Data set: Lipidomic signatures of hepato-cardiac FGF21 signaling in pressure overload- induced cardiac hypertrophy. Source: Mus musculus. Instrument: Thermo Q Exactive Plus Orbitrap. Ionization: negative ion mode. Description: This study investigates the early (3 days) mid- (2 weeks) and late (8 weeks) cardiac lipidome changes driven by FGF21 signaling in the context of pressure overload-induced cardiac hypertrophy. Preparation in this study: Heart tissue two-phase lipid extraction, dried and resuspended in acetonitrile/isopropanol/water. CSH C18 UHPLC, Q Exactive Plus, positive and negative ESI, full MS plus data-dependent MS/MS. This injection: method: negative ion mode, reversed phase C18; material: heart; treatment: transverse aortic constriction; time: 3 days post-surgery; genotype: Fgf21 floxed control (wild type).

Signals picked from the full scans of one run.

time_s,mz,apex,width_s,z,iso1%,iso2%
567,224.9976,7.9e4,6,-,-,-
567,235.0030,6.9e4,8,-,-,-
568,838.5606,1.8e5,27,-,-,-
568,609.0388,1.2e5,6,-,-,-
568,587.0159,9.9e4,6,-,-,-
568,197.7627,9.4e4,9,-,-,-
568,187.9407,8.9e4,16,-,-,-
568,267.0098,8.3e4,13,-,-,-
569,791.2687,2.0e5,11,-,-,-
569,936.4316,1.9e5,9,-,-,-
569,935.4320,1.4e5,6,-,-,-
569,419.2571,8.6e4,14,-,-,-
569,367.0043,8.6e4,16,-,-,-
569,639.0282,7.6e4,19,-,-,-
570,595.0227,9.5e4,21,-,-,-
571,858.5274,1.8e5,13,-,-,-
571,593.0258,6.0e4,7,-,-,-
571,913.5817,2.2e5,6,-,-,-
571,786.5474,9.3e4,6,-,-,-
572,933.4304,1.3e5,11,-,-,-
572,449.0065,8.2e4,14,-,-,-
572,889.5808,1.7e5,5,-,-,-
572,789.8076,1.7e5,7,-,-,-
572,284.9983,1.2e5,9,-,-,-
573,349.0132,1.2e5,15,-,-,-
573,802.6166,1.2e5,7,-,-,-
573,773.5328,1.1e5,4,-,-,-
573,659.0356,7.4e4,16,-,-,-
574,413.0257,9.8e4,8,-,-,-
574,220.9836,8.7e4,6,-,-,-
574,483.0089,8.4e4,68,-,-,-
574,633.0199,6.5e4,6,-,-,-
574,541.0505,6.1e4,47,-,-,-
575,916.4817,2.4e5,4,1,74,-
575,573.0566,7.4e4,12,-,-,-
575,655.0605,6.3e4,14,-,-,-
576,258.9007,1.5e5,4,-,-,-
576,848.4551,1.2e5,7,1,55,-
576,563.0158,7.5e4,6,-,-,-
576,587.0353,6.4e4,47,-,-,-
576,641.0244,6.3e4,3,-,-,-
576,527.0348,6.1e4,17,-,-,-
576,413.0057,1.0e5,16,-,-,-
576,281.0056,8.1e4,33,-,-,-
576,627.0290,6.2e4,18,-,-,-
577,700.5295,2.0e5,8,1,43,-
577,965.4839,9.7e4,5,-,-,-
577,747.7181,8.0e4,5,-,-,-
577,381.0197,7.9e4,9,-,-,-
577,307.0024,7.2e4,214,-,-,-
577,609.0381,6.2e4,7,-,-,-
577,599.0157,6.1e4,8,-,-,-
577,525.0193,5.8e4,14,-,-,-
577,691.5117,1.8e5,7,-,-,-
577,746.7127,9.3e4,8,-,-,-
577,313.0121,6.5e4,37,-,-,-
577,853.6450,6.0e4,7,-,-,-
578,736.5296,1.4e5,9,-,-,-
578,1003.5220,8.1e4,13,-,-,-
578,547.0580,6.1e4,33,-,-,-
579,212.9970,8.5e4,7,-,-,-
579,541.0309,7.3e4,85,-,-,-
579,907.6277,6.3e4,8,-,-,-
579,535.0224,6.1e4,14,-,-,-
579,173.0019,6.1e4,11,-,-,-
579,1029.5382,1.2e5,10,1,64,-
579,533.0423,8.0e4,61,-,-,-
579,171.0063,6.3e4,12,-,-,-
579,431.0161,6.0e4,8,-,-,-
579,513.0189,6.0e4,6,-,-,-
580,245.0039,8.9e4,8,-,-,-
580,929.4404,7.4e4,9,-,-,-
580,260.9994,6.6e4,26,-,-,-
580,587.0153,6.5e4,26,-,-,-
580,737.5329,6.0e4,9,-,-,-
581,850.5614,1.0e5,31,1,44,-
581,1028.5392,6.3e4,9,-,-,-
581,906.6240,9.9e4,11,-,-,-
581,1088.3990,6.0e4,8,1,58,-
581,228.9916,5.9e4,15,-,-,-
582,818.5726,2.5e5,9,1,59,-
582,893.6118,1.8e5,12,-,-,-
582,212.9101,1.3e5,12,-,-,-
582,897.4587,9.9e4,11,1,68,-
582,397.0310,7.6e4,34,-,-,-
583,762.5451,1.9e5,11,1,58,-
583,722.5036,1.6e5,7,1,46,-
583,625.5166,6.1e4,7,-,-,-
585,777.6137,2.0e5,10,1,49,-
585,726.5468,9.9e4,8,-,-,-
585,212.9972,9.4e4,8,-,-,-
585,230.9881,7.8e4,11,-,-,-
585,249.0155,6.9e4,34,-,-,-
585,314.8609,6.1e4,13,-,-,-
585,178.9767,6.3e4,19,-,-,-
585,375.0092,6.1e4,27,-,-,-
585,409.0310,5.8e4,31,-,-,-
586,505.0117,7.9e4,35,-,-,-
586,768.5471,5.9e4,7,2,62,-
587,479.0338,8.4e4,69,-,-,-
587,415.0017,6.5e4,24,-,-,-
587,223.0193,7.2e4,34,-,-,-
587,575.0530,6.8e4,134,-,-,-
587,515.0517,6.5e4,56,-,-,-
588,183.0064,7.3e4,65,-,-,-
588,397.0111,5.8e4,8,-,-,-
588,159.8926,8.8e4,21,-,-,-
588,230.9880,8.3e4,11,-,-,-
588,559.0216,6.9e4,73,-,-,-
588,707.0535,6.0e4,37,-,-,-
588,665.0441,5.8e4,68,-,-,-
588,370.9954,5.8e4,3,-,-,-
589,944.5699,2.5e5,16,1,65,24
589,847.5826,8.2e4,17,-,-,-
589,565.0487,7.5e4,67,-,-,-
589,593.0435,6.9e4,55,-,-,-
589,216.9923,6.8e4,35,-,-,-
589,224.9978,6.1e4,33,-,-,-
590,838.5970,1.3e5,13,-,-,-
590,469.0295,1.1e5,41,-,-,-
590,981.5252,1.0e5,18,-,-,-
590,245.0041,8.9e4,10,-,-,-
590,792.5775,8.8e4,12,-,-,-
590,185.0020,6.9e4,43,-,-,-
590,286.9961,6.7e4,26,-,-,-
590,673.0319,5.8e4,21,-,-,-
591,152.9956,1.2e5,33,-,-,-
591,385.0114,9.3e4,28,-,-,-
592,865.4526,1.0e5,18,1,50,-
592,264.9908,8.3e4,29,-,-,-
592,182.9863,6.7e4,31,-,-,-
592,491.0340,6.1e4,38,-,-,-
592,435.0274,6.0e4,64,-,-,-
592,348.9934,5.8e4,18,-,-,-
592,820.5644,1.7e5,13,-,-,-
592,212.9972,1.1e5,11,-,-,-
592,198.9409,7.4e4,15,-,-,-
592,477.0182,6.6e4,16,-,-,-
592,607.0594,5.9e4,69,-,-,-
593,419.0327,9.3e4,31,-,-,-
593,180.9907,6.1e4,68,-,-,-
593,563.0335,6.1e4,85,-,-,-
593,978.5234,2.5e5,17,-,-,-
593,778.5404,2.0e5,12,1,53,-
593,249.9780,1.9e5,4,-,-,-
593,187.9772,1.8e5,14,-,-,-
593,771.5757,1.3e5,12,-,-,-
593,403.0214,9.4e4,51,-,-,-
593,465.0180,8.6e4,75,-,-,-
593,187.9408,8.5e4,5,-,-,-
593,303.0074,7.3e4,34,-,-,-
593,467.0142,6.9e4,35,-,-,-
593,557.0253,6.6e4,63,-,-,-
593,228.9919,6.1e4,13,-,-,-
594,437.0232,9.9e4,41,-,-,-
594,821.5676,8.6e4,17,1,63,-
594,336.9934,7.7e4,35,-,-,-
594,206.9719,6.9e4,32,-,-,-
594,222.9993,1.2e5,38,-,-,-
594,429.0369,8.8e4,39,-,-,-
594,267.0063,8.8e4,32,-,-,-
594,884.5440,7.8e4,14,-,-,-
594,401.0423,7.3e4,35,-,-,-
594,190.9927,6.9e4,123,-,-,-
594,853.6442,6.6e4,9,-,-,-
594,171.0063,6.6e4,19,-,-,-
594,351.0456,6.5e4,21,-,-,-
594,729.0565,6.4e4,29,-,-,-
594,347.0140,5.8e4,35,-,-,-
595,898.5808,1.5e5,18,1,62,-
595,195.0065,7.0e4,67,-,-,-
595,367.0203,6.9e4,30,-,-,-
595,399.0267,6.0e4,32,-,-,-
595,385.0311,5.9e4,12,-,-,-
596,200.9972,1.2e5,67,-,-,-
596,647.0527,6.6e4,22,-,-,-
596,217.0087,6.1e4,37,-,-,-
596,415.0216,1.2e5,35,-,-,-
596,197.0022,9.1e4,262,-,-,-
596,274.9959,6.7e4,40,-,-,-
596,481.0299,6.4e4,32,-,-,-
596,513.0360,6.0e4,36,-,-,-
597,340.8600,1.6e5,15,-,-,-
597,343.8533,1.0e5,12,-,-,-
597,214.9930,1.0e5,34,-,-,-
597,298.9963,7.8e4,33,-,-,-
597,449.0237,7.0e4,37,-,-,-
598,341.8578,2.4e5,25,-,-,-
598,351.0090,1.2e5,62,-,-,-
598,245.0041,9.5e4,10,-,-,-
598,265.0106,9.1e4,38,-,-,-
598,244.9851,6.3e4,31,-,-,-
598,331.0029,6.3e4,67,-,-,-
598,215.0130,6.2e4,34,-,-,-
598,633.0372,6.0e4,66,-,-,-
598,273.0168,1.2e5,32,-,-,-
598,333.0186,9.6e4,65,-,-,-
598,368.9996,9.2e4,36,-,-,-
598,301.0118,8.7e4,33,-,-,-
598,194.9877,8.2e4,32,-,-,-
598,276.9915,8.2e4,31,-,-,-
598,543.0465,8.1e4,38,-,-,-
598,395.0152,7.6e4,69,-,-,-
598,531.0266,5.9e4,37,-,-,-
599,804.5563,1.8e5,10,-,-,-
599,341.0043,1.4e5,28,-,-,-
599,233.0038,1.2e5,41,-,-,-
599,371.0151,9.4e4,29,-,-,-
599,230.9881,8.5e4,4,-,-,-
599,205.0085,8.3e4,37,-,-,-
599,164.9957,7.9e4,82,-,-,-
599,639.0658,7.1e4,18,-,-,-
599,279.0066,6.9e4,35,-,-,-
599,255.0261,6.8e4,34,-,-,-
599,485.0248,6.5e4,44,-,-,-
599,345.0185,5.9e4,22,-,-,-
599,319.0389,5.9e4,31,-,-,-
600,305.0231,1.0e5,31,-,-,-
600,595.0402,6.7e4,24,-,-,-
600,433.0483,6.2e4,35,-,-,-
600,802.5616,6.2e4,8,-,-,-
601,218.9880,1.4e5,76,-,-,-
601,423.0081,9.2e4,65,-,-,-
601,401.0058,8.3e4,30,-,-,-
601,314.8609,7.2e4,9,-,-,-
601,435.0080,6.5e4,27,-,-,-
601,298.8657,6.5e4,5,-,-,-
601,287.0126,6.4e4,67,-,-,-
601,421.0122,7.3e4,75,-,-,-
602,255.0060,6.3e4,35,-,-,-
603,236.9953,5.9e4,38,-,-,-
603,791.6194,1.1e5,16,-,-,-
604,905.4403,1.2e5,8,-,-,-
604,320.9981,7.2e4,20,-,-,-
604,187.1060,6.9e4,32,-,-,-
604,215.8453,6.3e4,7,-,-,-
605,451.0027,8.6e4,71,-,-,-
605,608.5269,5.8e4,7,-,-,-
605,750.5456,2.1e5,14,-,-,-
605,635.0540,6.7e4,36,-,-,-
605,647.0528,6.5e4,22,-,-,-
605,475.0220,6.3e4,20,-,-,-
606,413.0259,8.8e4,26,-,-,-
606,907.4366,6.5e4,18,-,-,-
606,305.0032,6.0e4,34,-,-,-
606,659.0355,5.9e4,21,-,-,-
607,547.0216,8.9e4,34,-,-,-
607,353.0245,7.9e4,34,-,-,-
607,895.6177,9.5e4,15,-,-,-
608,481.0131,7.3e4,54,-,-,-
608,649.0323,5.9e4,18,-,-,-
609,582.5304,1.5e5,21,-,-,-
609,835.5309,1.1e5,20,-,-,-
609,381.0200,7.2e4,24,-,-,-
609,912.4311,1.2e5,11,-,-,-
609,431.0162,1.0e5,20,-,-,-
609,447.0276,9.9e4,67,-,-,-
609,230.9881,8.4e4,10,-,-,-
609,411.0098,7.4e4,29,-,-,-
609,463.0227,7.3e4,98,-,-,-
609,575.0346,6.3e4,41,-,-,-
609,725.0451,6.0e4,36,-,-,-
609,691.0420,5.9e4,20,-,-,-
610,675.0472,7.1e4,98,-,-,-
610,285.0005,5.8e4,17,-,-,-
611,763.5497,1.5e5,9,-,-,-
611,896.4982,1.0e5,12,-,-,-
611,910.4312,9.0e4,11,-,-,-
611,577.0318,7.5e4,89,-,-,-
611,425.0256,7.2e4,26,-,-,-
611,631.0412,6.7e4,17,-,-,-
611,555.0288,6.6e4,16,-,-,-
611,299.0162,6.2e4,14,-,-,-
611,765.8463,6.2e4,9,-,-,-
611,717.0576,6.0e4,5,-,-,-
611,597.0188,8.8e4,15,-,-,-
611,579.0279,8.2e4,41,-,-,-
611,918.4754,6.8e4,4,-,-,-
611,531.0100,6.7e4,25,-,-,-
611,317.0069,6.7e4,20,-,-,-
611,719.0735,6.4e4,4,-,-,-
611,543.0279,6.0e4,7,-,-,-
611,481.3328,5.8e4,16,-,-,-
612,367.0041,7.9e4,50,-,-,-
612,267.0098,7.3e4,10,-,-,-
612,507.0283,6.7e4,31,-,-,-
612,607.0226,6.1e4,62,-,-,-
612,619.0413,6.0e4,15,-,-,-
612,911.4328,7.5e4,9,-,-,-
612,617.0253,6.1e4,38,-,-,-
612,705.0570,5.9e4,7,-,-,-
613,865.4743,1.7e5,9,-,-,-
613,525.0191,8.0e4,25,-,-,-
613,764.5520,7.8e4,6,-,-,-
613,641.0449,6.8e4,57,-,-,-
613,559.0411,6.8e4,38,-,-,-
613,563.0161,6.1e4,63,-,-,-
614,271.0012,6.7e4,67,-,-,-
614,509.0443,6.6e4,15,-,-,-
614,870.4750,6.3e4,7,-,-,-
614,842.4648,6.3e4,10,-,-,-
614,746.5141,6.0e4,10,1,73,-
614,834.5283,2.3e5,19,-,-,-
614,763.5697,1.3e5,21,-,-,-
614,909.4317,8.7e4,9,-,-,-
614,599.0348,7.3e4,28,-,-,-
614,409.0311,6.4e4,25,-,-,-
615,810.5665,1.2e5,9,-,-,-
615,509.0243,8.7e4,16,-,-,-
615,545.0256,8.0e4,44,-,-,-
615,513.0191,7.4e4,19,-,-,-
615,331.0225,7.0e4,13,-,-,-
615,157.8996,6.7e4,18,-,-,-
615,297.1533,6.1e4,21,-,-,-
615,222.8838,2.7e5,3,-,-,-
615,277.0107,8.1e4,80,-,-,-
615,623.0538,7.1e4,29,-,-,-
615,445.0319,6.3e4,139,-,-,-
616,539.0347,6.5e4,75,-,-,-
617,212.9972,8.8e4,13,-,-,-
617,449.0237,6.7e4,26,-,-,-
617,247.0198,5.9e4,5,-,-,-
617,905.4403,1.3e5,10,-,-,-
617,230.9880,8.9e4,5,-,-,-
617,575.0162,5.8e4,68,-,-,-
618,762.5669,2.1e5,22,-,-,-
618,1064.3988,9.5e4,8,1,59,-
618,1063.4002,7.1e4,26,-,-,-
618,661.0318,6.3e4,27,-,-,-
618,286.9961,6.1e4,45,-,-,-
619,698.5038,7.6e4,10,-,-,-
619,565.0124,6.2e4,26,-,-,-
620,860.5436,6.5e4,8,-,-,-
621,940.4878,9.7e4,9,-,-,-
622,517.0311,6.0e4,66,-,-,-
622,279.0067,5.9e4,35,-,-,-
622,323.0139,1.3e5,23,-,-,-
622,230.9882,7.7e4,6,-,-,-
622,379.0207,6.2e4,31,-,-,-
622,802.5672,5.9e4,18,-,-,-
623,820.5864,1.2e5,9,-,-,-
623,491.0341,5.8e4,24,-,-,-
624,283.0013,1.0e5,28,-,-,-
624,451.0391,9.9e4,32,-,-,-
624,206.9879,8.8e4,22,-,-,-
624,243.9530,7.7e4,15,-,-,-
624,206.9720,6.3e4,18,-,-,-
624,801.5661,1.3e5,13,-,-,-
624,256.9064,1.2e5,14,-,-,-
625,818.5721,1.4e5,9,1,52,-
625,229.8612,1.1e5,14,-,-,-
625,216.8455,9.2e4,12,-,-,-
625,821.5906,6.9e4,9,-,-,-
626,202.8564,1.8e5,14,-,-,-
626,401.8814,1.2e5,9,-,-,-
626,840.6135,1.1e5,13,1,66,-
626,343.8535,9.1e4,13,-,-,-
627,259.9011,2.7e5,14,-,-,-
627,260.8992,6.5e4,11,-,-,-
627,253.0104,6.2e4,18,-,-,-
627,230.9871,6.1e4,9,-,-,-
627,356.9083,6.0e4,14,-,-,-
627,301.9560,1.6e5,15,-,-,-
627,212.9970,8.6e4,4,-,-,-
627,219.8322,7.5e4,21,-,-,-
627,334.8244,6.5e4,11,-,-,-
627,210.9161,6.2e4,13,-,-,-
627,349.8172,6.2e4,9,-,-,-
627,252.9905,6.2e4,52,-,-,-
628,287.9039,2.0e5,11,1,21,-
628,173.9251,1.7e5,14,-,-,-
628,359.8462,1.2e5,11,-,-,-
628,249.9781,8.6e4,15,-,-,-
628,770.5716,7.2e4,14,-,-,-
628,537.0181,6.2e4,30,-,-,-
628,456.8333,5.8e4,10,-,-,-
629,314.8610,1.1e5,12,-,-,-
629,245.0042,8.1e4,14,-,-,-
629,200.8505,7.7e4,11,-,-,-
629,347.0139,6.5e4,26,-,-,-
629,249.0155,5.8e4,32,-,-,-
629,341.8580,2.3e5,13,-,-,-
629,243.9135,7.1e4,14,-,-,-
629,248.9990,6.8e4,67,-,-,-
629,726.5459,6.5e4,9,-,-,-
629,835.6069,5.9e4,12,-,-,-
630,868.6086,1.0e5,15,-,-,-
631,332.8274,2.0e5,12,-,-,-
631,212.9972,8.3e4,4,-,-,-
631,230.9881,7.4e4,10,-,-,-
631,433.0484,6.7e4,24,-,-,-
631,834.6032,1.1e5,11,-,-,-
631,245.0041,6.9e4,4,-,-,-
631,224.9979,6.4e4,19,-,-,-
631,303.0075,6.4e4,24,-,-,-
631,340.8601,6.0e4,16,-,-,-
631,217.0087,5.8e4,30,-,-,-
632,695.5044,1.5e5,19,1,47,-
632,712.5297,2.0e5,11,1,46,-
632,193.0860,6.6e4,29,-,-,-
